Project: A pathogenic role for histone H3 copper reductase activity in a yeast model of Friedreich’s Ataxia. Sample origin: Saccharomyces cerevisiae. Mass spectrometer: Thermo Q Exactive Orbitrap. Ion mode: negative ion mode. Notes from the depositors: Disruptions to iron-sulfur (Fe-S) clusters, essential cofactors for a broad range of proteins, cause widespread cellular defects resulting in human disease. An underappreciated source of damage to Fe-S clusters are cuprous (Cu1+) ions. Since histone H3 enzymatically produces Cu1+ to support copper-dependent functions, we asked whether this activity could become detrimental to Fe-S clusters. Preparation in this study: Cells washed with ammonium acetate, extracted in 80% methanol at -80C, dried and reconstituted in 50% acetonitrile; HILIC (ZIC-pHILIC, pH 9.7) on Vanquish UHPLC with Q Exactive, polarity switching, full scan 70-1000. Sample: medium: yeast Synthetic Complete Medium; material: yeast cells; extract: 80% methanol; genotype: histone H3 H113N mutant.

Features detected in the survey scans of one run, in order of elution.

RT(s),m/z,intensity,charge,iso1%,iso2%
87,901.3641,5.2e6,1,58,19
87,697.2910,3.0e6,-,-,-
90,790.5238,4.1e6,1,36,18
90,426.9674,2.3e6,-,-,-
90,686.4766,1.7e6,1,43,24
92,283.2641,2.9e8,1,19,2
92,281.2485,1.7e8,1,19,-
92,311.1686,9.8e7,1,17,4
92,325.1841,7.4e7,1,19,4
92,339.1996,3.6e7,1,20,4
92,571.1652,1.8e7,1,32,-
92,265.1477,1.8e7,1,12,4
92,357.3009,1.1e7,1,24,-
92,255.1856,5.8e6,-,-,-
92,686.4208,5.8e6,1,40,11
92,293.1793,4.7e6,1,17,-
92,700.4365,4.2e6,1,39,14
92,573.1817,4.1e6,1,32,-
92,269.2487,4.0e6,1,22,-
92,255.1783,3.6e6,-,-,-
92,401.2908,3.1e6,1,24,-
92,255.1205,3.1e6,-,-,-
92,255.2873,3.1e6,-,-,-
92,324.2541,2.6e6,1,25,-
92,403.3064,2.5e6,1,18,-
92,807.5030,2.5e6,1,37,-
92,714.4523,2.1e6,1,44,-
92,313.2383,1.9e6,-,-,-
92,326.2699,1.8e6,1,25,-
95,255.2326,1.2e9,1,17,1
95,374.2447,3.5e8,1,23,3
95,253.2172,1.4e8,1,18,6
95,227.2012,4.7e7,1,14,-
95,297.1528,4.5e7,1,18,4
95,372.2753,4.3e7,1,21,4
95,356.2805,4.3e7,1,22,2
95,436.2450,3.3e7,1,25,4
95,329.2695,2.6e7,1,22,4
95,400.3065,1.4e7,1,25,3
95,384.3118,1.4e7,1,24,3
